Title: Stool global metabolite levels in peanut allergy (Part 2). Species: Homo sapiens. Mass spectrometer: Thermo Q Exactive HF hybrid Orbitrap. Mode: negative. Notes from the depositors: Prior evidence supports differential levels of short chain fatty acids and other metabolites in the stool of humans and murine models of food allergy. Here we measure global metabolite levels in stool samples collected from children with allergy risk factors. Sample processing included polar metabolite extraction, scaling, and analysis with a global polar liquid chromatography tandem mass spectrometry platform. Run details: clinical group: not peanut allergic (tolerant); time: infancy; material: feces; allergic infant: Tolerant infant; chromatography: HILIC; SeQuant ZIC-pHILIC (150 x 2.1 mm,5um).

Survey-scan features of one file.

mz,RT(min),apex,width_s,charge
165.0551,3.73,9.9e4,22,-
251.1287,3.77,3.9e5,24,-
241.1443,3.77,2.5e5,12,-
243.1833,3.77,2.5e5,15,-
137.0599,3.77,2.3e5,12,-
86.3670,3.77,2.1e5,15,-
157.1228,3.77,2.0e5,8,-
176.0710,3.77,1.0e5,11,-
300.0877,3.77,1.0e5,20,-
200.0922,3.77,8.3e4,13,-
311.1114,3.80,3.2e5,15,-
211.1214,3.80,2.3e5,8,-
151.0395,3.83,2.0e5,22,-
100.9846,3.83,1.9e5,8,-
250.1045,3.83,1.9e5,17,-
134.0062,3.83,9.9e4,21,-
866.8372,3.83,9.4e4,11,-
77.8027,3.83,6.6e4,25,-
130.0866,3.86,3.4e5,17,-
131.0705,3.86,2.8e5,21,-
76.9397,3.86,6.8e4,25,-
164.0204,3.90,3.4e5,20,-
116.0789,3.90,2.8e5,7,-
130.0862,3.90,2.2e5,24,-
241.0998,3.90,2.0e5,15,-
261.1245,3.90,1.6e5,21,-
209.1181,3.92,2.4e5,12,-
453.3224,3.92,1.9e5,17,-
350.1609,3.92,1.7e5,7,-
121.7872,3.92,1.4e5,26,-
77.1263,3.92,7.0e4,16,-
77.0957,3.92,5.8e4,10,-
84.2810,3.92,4.6e4,10,-
227.1698,3.95,2.3e5,35,-
138.5643,3.95,7.2e4,25,-
356.2273,3.95,6.5e4,10,-
70.6957,3.95,6.3e4,25,-
165.9397,3.95,5.9e4,8,-
76.9922,3.95,5.1e4,13,-
147.0115,3.98,2.3e5,7,-
337.1879,3.98,1.6e5,19,-
77.1638,3.98,8.0e4,16,-
246.1350,3.98,7.8e4,14,-
173.0450,3.98,7.2e4,22,-
80.6335,3.98,6.3e4,16,-
172.9907,4.01,7.7e4,10,-
220.1789,4.04,1.7e5,21,-
101.0467,4.04,7.8e4,17,-
223.1089,4.04,7.6e4,21,-
194.0817,4.04,6.7e4,12,-
84.3328,4.04,5.7e4,14,-
321.1455,4.06,2.6e5,28,-
166.5622,4.06,2.3e5,11,-
483.3332,4.06,1.8e5,19,-
171.1385,4.06,1.7e5,13,-
461.1847,4.06,1.6e5,5,-
154.0866,4.06,6.9e4,16,-
437.2549,4.06,5.6e4,24,-
203.1282,4.09,2.5e5,8,-
227.0062,4.09,2.4e5,28,-
101.0968,4.09,2.2e5,13,-
184.4785,4.09,1.6e5,13,-
77.9426,4.09,1.6e5,10,-
172.6116,4.09,1.5e5,19,-
70.6964,4.09,1.5e5,22,-
159.0652,4.09,1.2e5,27,-
96.2253,4.09,1.1e5,11,-
116.0706,4.09,9.3e4,10,-
331.1184,4.09,6.8e4,13,-
111.0191,4.12,1.3e5,8,-
80.3945,4.12,6.6e4,8,-
407.1327,4.15,1.5e5,23,-
96.9686,4.15,9.2e4,43,-
76.9462,4.15,6.0e4,11,-
84.0720,4.15,5.4e4,12,-
84.2166,4.15,5.4e4,17,-
911.5612,4.18,2.4e5,32,-
100.8379,4.18,1.4e5,13,-
96.2270,4.18,6.8e4,11,-
150.0554,4.19,3.5e5,5,-
84.0080,4.19,3.3e5,17,-
325.1852,4.19,2.4e5,11,-
329.1032,4.19,2.4e5,8,-
225.1135,4.19,2.1e5,12,-
109.0285,4.19,1.0e5,12,-
407.4292,4.19,9.4e4,23,-
158.0815,4.22,3.2e5,13,-
249.1106,4.22,2.6e5,29,-
91.0385,4.22,2.4e5,17,-
911.5876,4.22,2.3e5,31,-
96.2300,4.22,2.0e5,5,-
275.1866,4.22,1.8e5,5,-
70.7006,4.22,1.7e5,7,-
77.9482,4.22,9.2e4,8,-
357.2151,4.22,8.8e4,22,-
143.1069,4.22,8.2e4,11,-
76.9655,4.22,7.7e4,11,-
76.9173,4.22,7.6e4,18,-
186.0961,4.22,7.5e4,20,-
77.0158,4.22,6.8e4,21,-
84.1006,4.22,5.4e4,12,-
196.0443,4.24,2.8e5,20,-
203.1284,4.24,2.6e5,25,-
267.1460,4.24,1.9e5,10,-
453.3227,4.24,7.9e4,11,-
171.1020,4.24,7.9e4,22,-
254.5736,4.24,6.4e4,13,-
70.6940,4.24,6.1e4,27,-
131.0705,4.26,3.7e5,32,-
290.1245,4.26,2.8e5,54,-
166.0536,4.26,2.2e5,13,-
184.1417,4.26,2.2e5,8,-
477.2467,4.26,2.0e5,11,-
229.5821,4.26,1.9e5,17,-
219.1313,4.26,9.1e4,17,-
250.1045,4.26,9.0e4,11,-
226.1212,4.28,3.1e5,7,-
199.0760,4.28,2.2e5,15,-
86.3638,4.28,7.8e4,26,-
77.7807,4.28,7.2e4,16,-
227.0883,4.31,2.8e5,11,-
293.1509,4.31,1.9e5,13,-
190.0980,4.31,1.8e5,16,-
132.0482,4.31,1.7e5,6,-
261.1243,4.31,8.9e4,18,-
209.1182,4.31,8.4e4,18,-
135.0158,4.33,3.0e5,15,-
255.2329,4.33,2.0e5,20,-
158.9243,4.33,2.0e5,7,-
96.2265,4.33,1.5e5,14,-
121.7864,4.33,6.7e4,13,-
100.7436,4.36,7.9e4,17,-
259.1298,4.36,6.7e4,8,-
159.0703,4.36,6.5e4,10,-
77.9436,4.38,7.8e4,15,-
147.0658,4.38,7.1e4,10,-
133.0317,4.38,5.8e4,14,-
70.6987,4.38,5.5e4,9,-
180.0152,4.40,3.3e5,27,-
222.0923,4.40,2.5e5,14,-
184.4812,4.40,7.2e4,13,-
159.0675,4.40,6.4e4,13,-
106.0400,4.43,3.5e5,19,-
84.0080,4.43,3.1e5,13,-
91.0699,4.43,2.5e5,33,-
138.0188,4.43,2.2e5,26,-
296.6171,4.43,8.5e4,30,-
226.1210,4.45,2.4e5,9,-
101.0810,4.45,2.3e5,6,-
485.2219,4.45,2.1e5,20,-
343.1986,4.45,1.9e5,7,-
221.0832,4.45,1.6e5,17,-
121.7907,4.45,1.1e5,14,-
96.2304,4.45,6.7e4,15,-
77.8376,4.45,6.5e4,42,-
86.3681,4.45,6.3e4,21,-
77.7584,4.45,4.8e4,18,-
272.0598,4.47,2.3e5,37,-
483.3332,4.47,1.8e5,16,-
704.2829,4.47,1.6e5,16,2
196.0933,4.47,1.6e5,16,-
228.0710,4.47,1.4e5,7,-
101.0369,4.47,1.2e5,20,-
107.8832,4.47,9.9e4,9,-
77.9463,4.47,8.3e4,30,-
159.1019,4.47,7.9e4,18,-
135.0162,4.50,2.4e5,15,-
186.0957,4.50,2.0e5,6,-
337.1879,4.50,1.7e5,9,-
222.5926,4.50,1.7e5,16,-
100.8380,4.50,1.5e5,13,-
77.7709,4.50,1.3e5,21,-
184.4873,4.50,5.6e4,14,-
84.9424,4.50,5.5e4,12,-
183.0771,4.50,5.2e4,10,-
84.9470,4.50,5.0e4,12,-
81.2334,4.50,4.4e4,16,-
77.7076,4.50,4.0e4,10,-
222.0907,4.52,3.2e5,22,-
93.0335,4.52,3.1e5,34,-
316.1875,4.52,2.6e5,19,-
91.0388,4.52,2.5e5,12,-
162.9022,4.52,2.1e5,6,-
166.0539,4.52,2.1e5,27,-
157.1225,4.52,1.9e5,13,-
243.1348,4.52,1.8e5,9,-
488.2618,4.52,1.7e5,20,-
171.1383,4.52,1.4e5,10,-
323.1611,4.52,7.0e4,12,-
243.0463,4.52,6.3e4,17,-
77.8389,4.52,5.8e4,12,-
121.7931,4.52,5.4e4,16,-
196.4044,4.52,4.8e4,16,-
101.0229,4.55,3.3e5,27,-
100.9848,4.55,2.1e5,15,-
113.0347,4.55,1.6e5,15,-
472.2302,4.55,1.0e5,15,-
86.3675,4.55,1.0e5,30,-
419.2071,4.55,5.9e4,24,-
304.1620,4.55,5.6e4,9,-
